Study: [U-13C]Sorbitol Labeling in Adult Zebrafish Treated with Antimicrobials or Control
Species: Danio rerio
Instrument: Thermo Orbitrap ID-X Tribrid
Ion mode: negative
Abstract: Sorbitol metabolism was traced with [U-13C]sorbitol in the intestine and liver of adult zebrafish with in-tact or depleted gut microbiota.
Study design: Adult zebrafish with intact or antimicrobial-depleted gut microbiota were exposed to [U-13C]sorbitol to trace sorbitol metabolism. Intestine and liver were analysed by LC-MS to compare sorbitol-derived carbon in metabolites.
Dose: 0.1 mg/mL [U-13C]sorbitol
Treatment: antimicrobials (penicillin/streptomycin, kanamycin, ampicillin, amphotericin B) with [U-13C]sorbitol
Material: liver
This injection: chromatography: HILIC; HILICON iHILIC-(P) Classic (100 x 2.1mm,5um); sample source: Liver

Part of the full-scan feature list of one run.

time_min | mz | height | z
17.42 | 87.003 | 3.6e3 | -
17.43 | 120.038 | 1.8e4 | 1
17.44 | 78.959 | 3.1e4 | -
17.46 | 125.900 | 2.7e4 | -
17.46 | 82.041 | 2.8e3 | -
17.47 | 99.020 | 2.7e3 | -
17.50 | 78.959 | 2.7e4 | -
17.50 | 101.061 | 4.0e3 | -
17.51 | 156.950 | 2.8e3 | -
17.53 | 120.038 | 1.9e4 | -
17.55 | 142.020 | 1.5e4 | -
17.55 | 196.976 | 6.8e3 | -
17.55 | 174.991 | 4.4e3 | -
17.55 | 151.043 | 3.4e3 | -
17.55 | 92.025 | 3.1e3 | -
17.56 | 94.981 | 4.4e4 | -
17.56 | 98.025 | 2.7e3 | -
17.58 | 174.952 | 1.3e4 | -
17.58 | 174.966 | 3.3e3 | -
17.60 | 74.025 | 2.8e3 | -
17.61 | 125.900 | 4.1e4 | -
17.61 | 416.867 | 4.6e3 | -
17.61 | 111.020 | 3.8e3 | -
17.66 | 112.999 | 1.0e4 | -
17.66 | 121.031 | 7.6e3 | -
17.66 | 129.056 | 3.3e3 | -
17.67 | 174.951 | 1.1e4 | -
17.67 | 122.025 | 2.7e3 | -
17.68 | 78.959 | 2.7e4 | -
17.69 | 147.030 | 3.9e3 | -
17.69 | 174.946 | 3.8e3 | -
17.73 | 120.038 | 1.8e4 | -
17.74 | 75.009 | 3.5e3 | -
17.74 | 113.000 | 3.4e3 | -
17.74 | 111.020 | 3.0e3 | -
17.74 | 113.989 | 2.7e3 | -
17.77 | 180.030 | 5.6e3 | -
17.77 | 147.030 | 3.4e3 | -
17.79 | 174.952 | 1.2e4 | -
17.79 | 173.424 | 3.0e3 | -
17.82 | 73.029 | 2.4e4 | 1
17.82 | 256.961 | 5.8e3 | -
17.83 | 302.051 | 6.6e3 | 1
17.83 | 496.026 | 4.3e3 | -
17.84 | 320.062 | 3.7e4 | 1
17.87 | 112.052 | 1.0e4 | -
17.87 | 99.007 | 6.6e3 | -
17.88 | 141.012 | 3.0e3 | -
17.89 | 96.971 | 2.7e3 | -
17.90 | 78.959 | 2.7e4 | -
17.92 | 125.900 | 4.0e4 | -
17.92 | 113.000 | 3.6e3 | -
17.92 | 243.011 | 2.8e3 | -
17.93 | 121.031 | 7.3e3 | -
17.94 | 174.952 | 1.3e4 | -
17.95 | 120.038 | 2.0e4 | -
17.98 | 88.041 | 3.4e3 | -
17.99 | 121.039 | 3.9e3 | -
17.99 | 100.004 | 3.5e3 | -
18.00 | 120.038 | 1.4e4 | -
18.00 | 201.026 | 5.7e3 | -
18.02 | 125.900 | 3.3e4 | -
18.02 | 95.025 | 3.2e3 | -
18.04 | 174.950 | 4.7e3 | -
18.05 | 125.900 | 3.9e4 | -
18.05 | 120.038 | 2.0e4 | -
18.05 | 121.031 | 8.0e3 | -
18.06 | 174.992 | 2.7e3 | -
18.07 | 180.031 | 3.2e3 | -
18.07 | 119.031 | 2.9e3 | -
18.09 | 141.020 | 8.8e3 | -
18.10 | 99.020 | 3.0e3 | -
18.11 | 121.031 | 9.0e3 | -
18.11 | 201.027 | 4.1e3 | -
18.12 | 147.030 | 3.8e3 | -
18.13 | 174.952 | 1.5e4 | -
18.14 | 112.999 | 1.2e4 | -
18.16 | 125.900 | 4.2e4 | -
18.19 | 88.004 | 3.3e3 | -
18.21 | 118.993 | 1.8e4 | -
18.22 | 143.036 | 2.7e3 | -
18.23 | 174.952 | 1.5e4 | -
18.24 | 114.936 | 4.7e4 | 1
18.24 | 78.959 | 2.7e4 | -
18.24 | 112.051 | 1.2e4 | -
18.24 | 248.975 | 3.0e3 | -
18.25 | 130.060 | 2.8e3 | -
18.27 | 73.029 | 2.7e4 | -
18.27 | 147.030 | 3.6e3 | -
18.27 | 173.424 | 3.2e3 | -
18.27 | 243.011 | 2.7e3 | -
18.28 | 113.989 | 2.6e3 | -
18.30 | 88.041 | 4.7e3 | -
18.32 | 151.043 | 3.3e3 | -
18.33 | 76.970 | 3.3e3 | -
18.35 | 82.041 | 3.3e3 | -
18.37 | 94.981 | 3.4e4 | -
18.38 | 130.060 | 3.2e3 | -
18.39 | 114.936 | 4.5e4 | -
18.39 | 174.968 | 2.8e3 | -
18.40 | 103.040 | 3.4e4 | -
18.41 | 147.030 | 3.5e3 | -
18.42 | 272.926 | 3.1e3 | -
18.44 | 125.900 | 4.0e4 | 1
18.44 | 120.038 | 2.1e4 | -
18.45 | 99.007 | 4.9e3 | -
18.46 | 234.923 | 3.4e3 | -
18.47 | 115.040 | 8.2e3 | -
18.48 | 174.952 | 1.4e4 | -
18.49 | 141.020 | 8.5e3 | 1
18.50 | 125.900 | 2.7e4 | -
18.50 | 78.959 | 2.4e4 | -
18.52 | 116.036 | 3.0e3 | -
18.54 | 120.038 | 1.9e4 | -
18.54 | 201.026 | 5.6e3 | -
18.56 | 414.856 | 7.8e3 | -
18.57 | 87.009 | 6.7e3 | -
18.58 | 161.046 | 2.7e3 | -
18.59 | 436.838 | 7.1e3 | -
18.59 | 158.925 | 3.0e3 | -
18.60 | 260.873 | 1.0e4 | -
18.60 | 173.423 | 2.8e3 | -
18.62 | 458.820 | 3.1e3 | -
18.64 | 112.999 | 7.2e3 | -
18.64 | 238.885 | 4.3e3 | -
18.64 | 243.011 | 3.1e3 | -
18.64 | 590.820 | 2.7e3 | -
18.66 | 112.052 | 4.1e3 | -
18.67 | 88.041 | 3.5e3 | -
18.68 | 145.050 | 3.7e3 | -
18.70 | 174.952 | 1.2e4 | -
18.72 | 125.900 | 3.9e4 | -
18.72 | 143.035 | 5.2e3 | -
18.72 | 174.967 | 2.9e3 | -
18.73 | 111.020 | 5.1e3 | -
18.73 | 131.036 | 3.0e3 | -
18.74 | 68.996 | 4.6e4 | -
18.74 | 78.959 | 2.5e4 | -
18.74 | 173.424 | 3.1e3 | -
18.76 | 99.007 | 4.8e3 | -
18.77 | 130.060 | 3.7e3 | -
18.79 | 120.038 | 1.8e4 | -
18.79 | 143.035 | 3.5e3 | -
18.81 | 125.900 | 3.9e4 | -
18.81 | 117.019 | 9.4e3 | -
18.81 | 141.020 | 9.1e3 | -
18.82 | 147.030 | 3.2e3 | -
18.82 | 173.423 | 3.0e3 | -
18.83 | 248.975 | 3.2e3 | -
18.83 | 106.041 | 2.7e3 | -
18.86 | 113.989 | 3.4e3 | -
18.88 | 78.959 | 2.0e4 | -
18.88 | 130.060 | 2.9e3 | -
18.92 | 125.900 | 4.4e4 | -
18.92 | 78.959 | 2.3e4 | -
18.95 | 202.026 | 2.9e3 | -
18.95 | 130.060 | 2.9e3 | -
18.96 | 114.936 | 5.3e4 | -
18.96 | 120.038 | 2.0e4 | -
18.96 | 118.993 | 1.7e4 | -
18.96 | 174.951 | 6.0e3 | -
18.96 | 174.967 | 3.1e3 | -
18.97 | 151.043 | 3.2e3 | -
18.98 | 124.041 | 3.4e3 | -
19.01 | 125.900 | 3.7e4 | -
19.02 | 174.952 | 1.3e4 | -
19.02 | 112.999 | 1.1e4 | -
19.02 | 109.041 | 2.7e3 | -
19.04 | 147.030 | 3.1e3 | -
19.05 | 125.900 | 4.3e4 | -
19.05 | 82.041 | 2.8e3 | -
19.06 | 73.029 | 2.3e4 | -
19.07 | 68.996 | 5.0e4 | -
19.07 | 78.959 | 2.3e4 | -
19.12 | 121.031 | 8.6e3 | -
19.13 | 145.051 | 2.6e3 | -
19.14 | 120.038 | 1.9e4 | -
19.15 | 99.007 | 4.0e3 | -
19.18 | 141.020 | 8.0e3 | -
19.18 | 283.265 | 3.9e3 | -
19.18 | 130.060 | 3.2e3 | -
19.20 | 120.038 | 2.1e4 | -
19.20 | 74.025 | 2.9e3 | -
19.21 | 117.020 | 6.0e3 | -
19.22 | 174.952 | 1.3e4 | -
19.23 | 98.025 | 2.8e3 | -
19.24 | 141.020 | 8.7e3 | 1
19.25 | 99.007 | 4.6e3 | -
19.25 | 76.970 | 3.1e3 | -
19.25 | 111.020 | 3.0e3 | -
19.26 | 121.031 | 8.2e3 | 1
19.27 | 124.041 | 3.8e3 | -
19.27 | 121.040 | 2.6e3 | -
19.28 | 78.959 | 2.3e4 | -
19.28 | 174.952 | 1.1e4 | -
19.28 | 201.027 | 4.7e3 | -
19.31 | 120.038 | 1.8e4 | -
19.33 | 82.041 | 3.3e3 | -
19.34 | 112.052 | 7.0e3 | -
19.35 | 68.996 | 3.7e4 | -
19.35 | 78.959 | 2.0e4 | -
19.35 | 121.031 | 8.8e3 | -
19.36 | 117.020 | 6.8e3 | -
19.42 | 99.007 | 4.6e3 | -
19.44 | 78.959 | 2.3e4 | -
